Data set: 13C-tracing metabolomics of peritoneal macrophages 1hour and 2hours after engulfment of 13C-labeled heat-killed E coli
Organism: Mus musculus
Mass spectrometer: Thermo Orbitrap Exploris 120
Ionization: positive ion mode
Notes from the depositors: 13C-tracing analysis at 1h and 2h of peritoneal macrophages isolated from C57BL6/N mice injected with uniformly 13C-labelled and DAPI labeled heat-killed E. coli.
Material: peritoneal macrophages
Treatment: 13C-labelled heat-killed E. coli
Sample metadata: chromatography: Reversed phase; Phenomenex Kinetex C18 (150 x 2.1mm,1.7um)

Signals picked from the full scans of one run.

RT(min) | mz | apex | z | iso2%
1.98 | 110.020 | 7.1e6 | 1 | -
2.00 | 295.227 | 2.1e6 | 1 | -
2.00 | 353.230 | 5.5e6 | 1 | 2
2.00 | 331.248 | 4.4e6 | 1 | 1
2.01 | 427.267 | 8.8e6 | 1 | 3
2.01 | 405.285 | 1.6e6 | 1 | 3
2.02 | 110.020 | 4.0e6 | - | -
2.04 | 213.146 | 1.1e6 | 1 | -
2.06 | 163.112 | 1.4e6 | 1 | -
2.06 | 279.093 | 1.5e6 | 1 | -
2.07 | 353.230 | 8.9e6 | 1 | 2
2.07 | 331.248 | 4.6e6 | 1 | 1
2.07 | 295.227 | 1.6e6 | 1 | -
2.07 | 304.300 | 1.1e6 | 1 | -
2.07 | 313.237 | 1.1e6 | 1 | -
2.09 | 703.575 | 9.0e6 | 1 | 10
2.09 | 725.557 | 1.6e6 | 1 | 10
2.09 | 706.539 | 1.5e6 | 1 | 11
2.09 | 753.563 | 1.2e6 | - | -
2.10 | 85.076 | 1.5e6 | - | -
2.10 | 158.154 | 1.5e7 | 1 | -
2.10 | 343.286 | 3.2e6 | 2 | -
2.12 | 415.212 | 2.4e7 | 1 | 3
2.12 | 432.238 | 1.8e7 | 1 | 4
2.12 | 437.194 | 1.7e7 | 1 | 4
2.12 | 851.398 | 3.1e6 | 1 | 15
2.12 | 846.443 | 2.2e6 | 1 | 18
2.12 | 453.168 | 1.8e6 | 1 | 5
2.12 | 460.270 | 9.4e6 | 1 | 4
2.13 | 752.559 | 2.5e6 | - | -
2.14 | 400.342 | 5.2e6 | 1 | 4
2.15 | 85.076 | 2.6e6 | - | -
2.15 | 179.107 | 1.6e6 | 1 | -
2.16 | 426.358 | 1.2e6 | 1 | 4
2.18 | 640.463 | 1.4e6 | 1 | 7
2.18 | 124.087 | 1.9e6 | - | -
2.18 | 596.437 | 1.5e6 | 1 | 5
2.18 | 113.071 | 1.5e6 | - | -
2.19 | 552.411 | 1.3e6 | 1 | 6
2.19 | 508.385 | 1.2e6 | 1 | 4
2.22 | 195.102 | 5.9e6 | 1 | -
2.22 | 732.554 | 4.9e6 | 1 | -
2.22 | 760.586 | 2.2e6 | 1 | 12
2.22 | 734.571 | 2.0e6 | 1 | -
2.22 | 167.070 | 1.6e6 | 1 | -
2.22 | 810.601 | 1.4e6 | 1 | -
2.22 | 530.288 | 2.4e6 | 1 | 4
2.23 | 326.378 | 8.4e6 | 1 | 3
2.25 | 110.020 | 2.3e6 | - | -
2.26 | 724.528 | 4.2e6 | 1 | -
2.26 | 111.020 | 3.1e6 | - | -
2.28 | 85.076 | 3.4e6 | - | -
2.28 | 83.061 | 2.9e6 | - | -
2.28 | 99.055 | 1.2e6 | - | -
2.28 | 87.092 | 1.1e6 | - | -
2.32 | 111.020 | 2.9e6 | - | -
2.33 | 124.087 | 1.7e6 | - | -
2.33 | 99.055 | 1.1e6 | - | -
2.34 | 399.251 | 1.9e6 | 1 | -
2.34 | 306.264 | 1.5e6 | 1 | -
2.35 | 124.087 | 2.2e6 | - | -
2.38 | 750.544 | 1.3e6 | 1 | -
2.39 | 85.076 | 4.0e6 | - | -
2.39 | 83.061 | 3.0e6 | 1 | -
2.42 | 124.087 | 2.4e6 | 1 | -
2.42 | 81.045 | 2.4e6 | - | -
2.42 | 113.071 | 1.4e6 | - | -
2.42 | 99.056 | 1.4e6 | - | -
2.51 | 85.076 | 3.5e6 | - | -
2.51 | 128.118 | 1.1e6 | - | -
2.51 | 87.092 | 1.1e6 | - | -
2.56 | 111.020 | 3.1e6 | - | -
2.56 | 153.139 | 1.4e6 | - | -
2.59 | 69.045 | 2.2e6 | - | -
2.60 | 85.076 | 3.8e6 | - | -
2.60 | 83.061 | 2.9e6 | 1 | -
2.60 | 99.055 | 1.5e6 | - | -
2.62 | 124.087 | 1.5e6 | - | -
2.64 | 144.982 | 1.8e6 | - | -
2.65 | 150.128 | 1.5e6 | - | -
2.66 | 85.076 | 3.7e6 | - | -
2.67 | 758.570 | 6.3e6 | 1 | -
2.67 | 124.087 | 2.0e6 | - | -
2.67 | 153.139 | 1.4e6 | - | -
2.67 | 782.569 | 1.2e6 | 1 | -
2.69 | 83.061 | 2.9e6 | - | -
2.69 | 128.118 | 1.2e6 | 1 | -
2.69 | 126.103 | 1.2e6 | - | -
2.69 | 87.092 | 1.1e6 | - | -
2.69 | 111.020 | 3.7e6 | - | -
2.70 | 130.159 | 2.2e6 | - | -
2.70 | 99.056 | 1.3e6 | - | -
2.71 | 124.087 | 1.6e6 | - | -
2.71 | 113.071 | 1.3e6 | - | -
2.73 | 112.018 | 1.7e6 | - | -
2.74 | 85.076 | 3.3e6 | - | -
2.74 | 99.056 | 1.3e6 | - | -
2.75 | 111.020 | 4.4e6 | - | -
2.75 | 69.045 | 2.4e6 | - | -
2.75 | 102.128 | 1.8e6 | - | -
